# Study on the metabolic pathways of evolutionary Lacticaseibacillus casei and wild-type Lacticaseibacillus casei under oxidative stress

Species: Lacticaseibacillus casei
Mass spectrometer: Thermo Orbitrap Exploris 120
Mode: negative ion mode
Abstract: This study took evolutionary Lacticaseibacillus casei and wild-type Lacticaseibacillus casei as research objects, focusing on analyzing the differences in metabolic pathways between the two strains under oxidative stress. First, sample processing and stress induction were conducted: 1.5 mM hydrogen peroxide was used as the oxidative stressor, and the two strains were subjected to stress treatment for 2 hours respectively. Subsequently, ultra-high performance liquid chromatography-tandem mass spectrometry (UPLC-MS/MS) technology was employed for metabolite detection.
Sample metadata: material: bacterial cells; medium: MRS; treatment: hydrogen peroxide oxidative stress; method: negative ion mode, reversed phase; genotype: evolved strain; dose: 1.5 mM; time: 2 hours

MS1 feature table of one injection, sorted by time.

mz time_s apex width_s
262.0155 37 2.9e6 2
312.0254 37 2.0e6 2
357.1038 37 1.9e6 3
701.1912 37 1.8e6 4
648.0030 37 1.7e6 2
392.0597 37 1.6e6 3
182.0129 37 1.6e6 4
273.0491 37 1.2e6 2
171.0411 37 1.2e6 2
765.1957 37 1.1e6 1
460.0630 37 1.1e6 2
103.0036 37 6.1e5 1
453.1014 38 3.5e6 2
280.1037 38 3.4e6 2
233.0779 38 3.1e6 3
333.0592 38 2.6e6 3
258.0385 38 1.9e6 3
634.0548 38 1.9e6 3
327.0934 38 1.6e6 2
290.0283 38 1.6e6 3
320.0392 38 1.3e6 3
322.0549 38 1.1e6 2
300.0490 38 1.1e6 4
160.0616 38 8.0e5 2
341.9996 38 1.7e6 1
549.1673 38 1.7e6 3
115.0400 38 8.7e5 2
169.9932 38 6.7e5 2
764.1956 38 3.3e6 2
424.0685 38 2.5e6 3
90.0277 38 2.3e6 5
292.0441 38 1.4e6 3
389.0937 38 1.2e6 3
216.0293 38 1.2e6 2
558.0382 38 1.0e6 2
204.0513 38 8.2e5 3
420.0213 39 3.2e6 2
410.0024 39 2.9e6 2
229.0119 39 2.7e6 4
301.0441 39 2.5e6 3
297.0397 39 2.4e6 4
488.8773 39 2.3e6 3
605.9561 39 2.0e6 2
99.0087 39 1.7e6 6
85.0295 39 1.5e6 15
162.0490 39 1.4e6 3
455.0806 39 1.2e6 3
627.9383 39 1.1e6 2
159.0299 39 1.1e6 6
925.2427 39 1.1e6 3
539.1386 39 2.7e6 4
345.1039 39 2.6e6 3
304.0440 39 2.4e6 3
413.0745 39 1.9e6 2
328.0345 39 1.7e6 3
242.0437 39 1.7e6 3
673.1598 39 1.6e6 2
797.0926 39 1.5e6 3
184.9857 39 1.4e6 4
285.0189 39 1.3e6 1
752.1189 39 1.2e6 2
348.0334 39 1.1e6 3
541.7893 39 1.0e6 2
321.0230 39 9.8e5 3
443.8116 39 8.7e5 2
247.0580 39 7.8e5 4
250.9730 39 7.7e5 2
213.0074 39 7.0e5 3
94.9808 39 3.7e6 3
154.9751 39 3.2e6 4
291.0123 39 3.2e6 3
315.0933 39 2.8e6 1
142.9751 39 2.6e6 4
301.0138 39 2.5e6 1
781.2022 39 2.4e6 1
352.0931 39 2.4e6 3
387.0715 39 2.3e6 3
391.0046 39 2.2e6 2
185.0221 39 2.2e6 3
294.9278 39 2.1e6 3
219.0342 39 2.1e6 4
367.1050 39 1.7e6 3
331.0882 39 1.7e6 2
486.1241 39 1.6e6 2
331.0543 39 1.6e6 3
358.0655 39 1.6e6 3
506.0461 39 1.5e6 1
463.0968 39 1.3e6 2
365.1205 39 1.3e6 6
396.0825 39 1.2e6 2
326.9887 39 1.2e6 3
182.9969 39 1.2e6 2
346.0447 39 1.1e6 4
80.9748 39 1.1e6 3
243.0389 39 1.0e6 2
192.0515 39 9.8e5 3
140.9863 39 9.7e5 3
624.8096 39 9.6e5 2
256.0132 39 8.1e5 4
73.0295 39 6.7e5 6
